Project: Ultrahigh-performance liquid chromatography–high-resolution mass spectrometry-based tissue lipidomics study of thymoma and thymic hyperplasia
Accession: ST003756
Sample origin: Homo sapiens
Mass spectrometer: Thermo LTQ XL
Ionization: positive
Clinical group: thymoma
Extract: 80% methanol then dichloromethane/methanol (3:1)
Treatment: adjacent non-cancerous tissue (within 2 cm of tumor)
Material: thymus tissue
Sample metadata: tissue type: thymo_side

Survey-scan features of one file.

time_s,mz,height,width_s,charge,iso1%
279,678.564,4.2e3,9,1,52
279,806.551,3.5e3,13,-,-
280,196.803,5.9e3,21,-,-
281,464.371,5.8e3,62,-,-
281,777.543,5.3e3,18,1,30
282,111.091,5.0e4,28,-,-
282,758.529,1.2e4,8,1,29
282,670.465,7.2e3,9,1,39
282,198.691,3.5e3,4,-,-
283,698.496,1.7e4,10,1,33
283,325.219,4.7e3,85,-,-
283,670.239,4.4e3,8,1,51
284,115.122,5.2e4,17,-,-
284,800.540,1.4e4,9,1,42
284,151.096,9.2e3,64,-,-
284,782.529,7.2e3,8,1,43
284,845.606,3.1e3,33,-,-
285,496.506,7.8e3,9,1,26
287,437.344,1.9e4,116,-,-
287,205.085,4.7e3,63,-,-
288,800.577,4.6e4,11,1,40
288,385.344,1.6e4,7,1,22
288,430.400,4.1e3,3,-,-
289,113.107,6.6e4,7,-,-
290,726.527,6.5e3,9,-,-
291,118.122,4.4e3,30,-,-
291,825.644,3.1e3,15,1,40
292,842.588,2.6e4,13,1,45
292,804.608,3.9e3,9,-,-
292,114.110,3.2e3,24,-,-
293,402.348,3.3e4,8,1,16
293,196.806,5.0e3,3,-,-
294,111.091,5.0e4,28,1,4
294,826.592,8.5e3,22,-,-
296,686.180,3.4e4,15,1,48
297,670.559,7.4e3,14,1,46
297,628.585,3.1e3,8,-,-
298,874.576,4.8e3,9,1,47
298,642.527,4.3e3,14,-,-
298,827.594,4.3e3,22,-,-
298,658.621,4.2e3,66,-,-
299,698.179,5.5e3,8,1,27
299,654.564,4.6e3,20,1,58
299,562.564,4.5e3,9,1,27
300,196.807,5.1e3,8,-,-
300,697.577,3.6e3,12,-,-
301,113.107,6.7e4,8,-,-
302,686.553,5.9e3,10,1,41
304,714.210,8.4e3,8,1,44
304,614.595,3.2e3,37,-,-
305,574.532,2.1e4,10,1,43
305,680.580,1.1e4,11,1,42
305,800.540,8.4e3,11,1,44
305,696.574,7.8e3,15,-,-
305,668.543,4.4e3,15,1,37
306,584.559,3.1e4,7,1,22
307,652.548,6.0e3,14,1,35
307,416.371,5.3e3,58,-,-
307,198.692,3.7e3,6,-,-
308,115.122,5.1e4,17,-,-
308,844.603,6.9e3,9,-,-
308,196.800,5.7e3,10,-,-
308,654.243,3.7e3,7,1,46
309,113.107,6.2e4,4,-,-
309,526.517,1.9e4,8,1,33
309,777.579,3.8e3,12,-,-
309,846.619,3.7e3,10,-,-
309,111.055,3.4e3,81,-,-
310,776.576,8.6e3,16,1,34
310,626.213,7.6e3,8,1,32
310,758.529,4.2e3,17,-,-
311,231.116,4.7e3,50,-,-
311,678.563,4.3e3,18,1,42
311,754.534,4.3e3,9,1,33
313,143.154,1.4e4,96,-,-
314,172.152,3.5e3,20,-,-
315,830.567,7.3e3,10,1,48
318,845.671,1.2e4,13,1,53
318,151.061,3.5e3,13,-,-
319,842.587,1.6e4,20,-,-
319,820.603,9.5e3,16,1,46
319,133.104,3.9e3,23,-,-
321,516.424,2.0e4,82,-,-
321,758.218,3.8e3,40,-,-
322,754.558,3.8e3,7,1,57
322,115.086,3.3e3,30,-,-
324,698.497,4.0e4,9,1,34
324,850.248,8.6e3,9,1,58
324,878.278,5.7e3,8,1,66
326,369.351,7.1e4,4,1,16
326,1153.717,1.5e4,6,1,79
326,795.562,6.3e3,7,1,35
326,860.563,4.1e3,7,1,63
326,1170.744,4.0e3,6,-,-
326,388.340,3.1e3,71,-,-
327,730.536,6.6e4,8,1,31
327,774.561,4.7e3,10,1,49
327,198.682,3.1e3,11,-,-
328,826.592,1.7e4,12,1,53
328,829.677,6.2e3,11,1,56
328,488.392,5.6e3,52,1,30
328,228.195,3.5e3,15,-,-
330,115.122,5.4e4,110,-,-
330,324.216,3.5e4,87,-,-
330,510.486,1.8e4,11,1,33
330,116.081,4.0e3,40,-,-
330,144.138,3.2e3,48,-,-
331,113.107,6.6e4,28,-,-
331,800.541,2.4e4,13,1,42
331,802.592,2.1e4,14,1,43
331,251.143,1.1e4,72,-,-
331,406.916,8.4e3,13,-,-
331,562.517,5.9e3,17,-,-
331,677.556,5.5e3,14,-,-
331,818.587,5.2e3,24,-,-
331,816.572,5.2e3,13,1,48
331,198.687,4.7e3,18,-,-
331,794.740,3.2e3,24,-,-
331,434.910,3.2e3,12,-,-
332,338.341,1.7e4,12,-,-
332,259.965,5.0e3,8,-,-
332,514.954,4.7e3,12,-,-
332,502.313,4.4e3,33,-,-
332,782.530,3.9e3,13,1,75
332,237.095,3.5e3,16,-,-
332,218.060,3.3e3,16,-,-
332,287.073,3.2e3,10,-,-
332,260.221,3.1e3,25,-,-
333,384.346,5.2e4,21,-,-
333,384.934,3.4e4,9,-,-
333,267.982,3.3e4,10,-,-
333,265.007,2.7e4,8,-,-
333,487.038,1.7e4,9,-,-
333,221.060,1.7e4,17,-,-
333,283.018,1.2e4,12,-,-
333,122.080,1.1e4,7,-,-
333,238.094,1.0e4,54,-,-
333,224.956,6.7e3,8,-,-
333,305.078,6.3e3,6,-,-
333,494.967,4.5e3,13,-,-
333,504.969,4.2e3,11,-,-
333,766.535,4.2e3,13,1,51
333,105.042,4.1e3,9,-,-
333,265.195,4.0e3,32,-,-
333,191.085,4.0e3,6,-,-
333,800.575,4.0e3,18,-,-
334,378.999,1.2e4,13,-,-
334,272.937,8.2e3,12,-,-
334,196.802,8.2e3,13,-,-
334,356.939,8.2e3,12,-,-
334,494.563,7.4e3,9,-,-
334,150.112,7.0e3,24,-,-
334,517.427,7.0e3,24,-,-
334,307.054,5.8e3,9,-,-
334,518.913,5.8e3,13,-,-
334,426.981,5.7e3,8,-,-
334,273.493,5.5e3,37,-,-
334,809.575,4.0e3,12,-,-
334,725.283,3.6e3,5,-,-
334,412.929,3.4e3,10,-,-
335,416.364,3.5e4,10,1,18
335,223.148,1.1e4,18,-,-
335,294.981,8.2e3,34,-,-
335,194.060,6.5e3,26,-,-
335,318.942,6.3e3,10,-,-
335,788.519,5.9e3,13,1,54
335,828.608,5.5e3,18,-,-
335,398.986,4.3e3,14,-,-
335,198.690,4.1e3,4,-,-
335,159.149,3.4e3,28,-,-
335,490.918,3.4e3,16,-,-
335,628.548,3.4e3,8,-,-
337,385.349,8.2e3,24,-,-
337,312.929,3.5e3,14,-,-
337,339.344,3.1e3,14,-,-
338,111.091,4.9e4,27,1,4
338,778.556,7.3e3,12,1,52
338,470.418,5.6e3,88,-,-
338,832.582,5.5e3,8,1,58
338,760.544,4.3e3,19,-,-
338,182.165,4.1e3,40,-,-
338,316.963,3.5e3,20,-,-
338,676.548,3.2e3,21,-,-
339,771.561,3.8e3,11,1,49
340,827.660,1.4e4,11,1,46
340,626.532,4.8e3,11,1,51
340,790.556,4.8e3,25,-,-
341,784.545,9.1e3,13,1,55
341,703.572,7.6e3,12,1,57
341,654.564,6.8e3,12,1,45
342,113.107,6.1e4,26,-,-
342,632.606,4.1e3,22,1,39
343,240.180,8.0e3,69,-,-
343,196.803,7.7e3,8,-,-
343,386.376,7.0e3,8,1,29
343,904.588,4.8e3,14,1,45
343,836.563,3.9e3,8,1,41
344,466.532,1.2e4,10,1,42
344,545.458,7.4e3,33,-,-
344,680.579,4.1e3,11,1,56
